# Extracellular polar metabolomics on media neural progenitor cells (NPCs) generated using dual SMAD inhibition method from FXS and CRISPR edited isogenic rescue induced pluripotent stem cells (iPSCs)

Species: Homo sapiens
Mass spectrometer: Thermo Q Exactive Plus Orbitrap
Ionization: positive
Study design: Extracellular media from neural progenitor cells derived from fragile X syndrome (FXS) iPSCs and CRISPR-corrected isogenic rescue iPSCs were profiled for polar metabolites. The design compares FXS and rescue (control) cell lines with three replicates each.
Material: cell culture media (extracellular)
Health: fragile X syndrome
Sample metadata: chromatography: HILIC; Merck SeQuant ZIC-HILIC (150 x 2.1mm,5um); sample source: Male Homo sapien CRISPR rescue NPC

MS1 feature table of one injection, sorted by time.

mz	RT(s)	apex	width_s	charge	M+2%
752.396	123	1.1e5	16	-	-
728.891	123	1.0e5	16	2	-
119.049	123	6.1e4	7	-	-
721.469	124	1.6e5	25	-	-
284.206	124	1.6e5	10	-	-
401.159	124	1.2e5	12	-	-
283.117	124	1.0e5	7	-	-
223.154	126	1.6e5	9	-	-
785.597	126	1.1e5	13	-	-
219.123	126	9.8e4	7	-	-
748.484	127	1.7e5	16	-	-
487.298	127	1.4e5	12	-	-
724.378	127	1.1e5	19	-	-
137.096	127	8.9e4	12	-	-
734.842	127	8.2e4	12	-	-
403.175	127	7.5e4	6	-	-
465.285	129	2.1e5	13	2	-
708.373	129	1.4e5	27	-	-
824.484	129	1.4e5	12	-	-
251.185	129	1.3e5	9	-	-
749.653	129	1.3e5	13	-	-
730.392	129	1.2e5	20	-	-
643.406	129	1.1e5	19	-	-
727.474	129	1.0e5	19	-	-
599.380	129	8.8e4	16	-	-
443.272	130	3.0e5	12	2	-
421.259	130	2.7e5	13	2	-
696.435	130	2.5e5	13	1	-
780.458	130	2.5e5	12	1	-
740.462	130	1.6e5	63	-	-
401.262	130	1.5e5	10	-	-
379.249	130	1.5e5	12	-	-
423.275	130	1.4e5	13	-	-
509.311	130	9.8e4	9	-	-
169.086	130	9.1e4	9	-	-
139.075	130	8.8e4	14	-	-
652.411	131	3.8e5	13	1	-
736.432	131	3.3e5	10	1	-
399.246	131	3.1e5	13	-	-
804.486	131	1.9e5	17	2	-
601.037	131	1.4e5	13	3	-
498.309	131	1.3e5	10	-	-
615.713	131	8.8e4	9	-	-
849.014	131	6.8e4	7	-	-
121.101	131	6.3e4	13	-	-
527.660	133	3.0e5	14	3	-
542.336	133	2.5e5	13	3	-
571.687	133	2.4e5	14	3	-
123.081	133	1.9e5	19	-	-
586.361	133	1.8e5	13	3	-
377.233	133	1.3e5	10	-	-
258.242	133	1.2e5	10	-	-
230.248	133	1.0e5	9	-	-
782.473	134	3.6e5	12	2	-
557.011	134	2.4e5	14	3	-
512.985	134	2.0e5	13	3	-
826.499	134	1.4e5	17	2	-
183.101	134	1.2e5	14	-	-
109.101	134	9.1e4	14	-	-
115.076	134	7.9e4	13	-	-
95.086	134	7.3e4	26	-	-
119.086	134	6.9e4	20	-	-
97.992	134	5.7e4	10	-	-
516.301	136	4.4e5	10	1	-
540.330	136	3.4e5	13	2	-
196.133	136	2.7e5	10	-	-
518.818	136	1.2e5	14	-	-
188.143	136	1.1e5	12	-	-
226.180	137	3.9e5	9	-	-
274.274	137	2.2e5	12	-	-
228.196	137	1.6e5	20	-	-
244.190	137	1.5e5	7	-	-
496.304	137	1.5e5	9	-	-
209.138	137	1.2e5	7	-	-
472.275	139	2.9e5	10	1	-
165.031	139	2.4e5	7	-	-
304.248	139	1.5e5	12	-	-
193.143	139	1.3e5	6	-	-
417.154	139	1.2e5	6	-	-
144.102	139	8.0e4	13	-	-
186.112	140	2.8e5	11	-	-
197.165	140	2.8e5	10	-	-
343.295	140	1.5e5	9	-	-
428.248	140	1.5e5	28	-	-
156.138	140	1.3e5	13	-	-
265.111	140	1.1e5	7	-	-
190.089	140	9.6e4	6	-	-
224.074	140	7.6e4	6	-	-
125.082	142	9.2e4	22	-	-
204.087	142	8.3e4	9	-	-
124.039	142	6.3e4	14	-	-
128.126	143	1.3e5	26	-	-
212.164	143	1.1e5	6	-	-
255.120	143	1.0e5	6	-	-
169.072	143	9.2e4	19	-	-
313.175	143	6.2e4	6	-	-
132.066	143	6.2e4	13	-	-
116.071	144	3.8e5	34	-	-
176.074	144	3.5e5	6	-	-
306.263	144	2.0e5	10	-	-
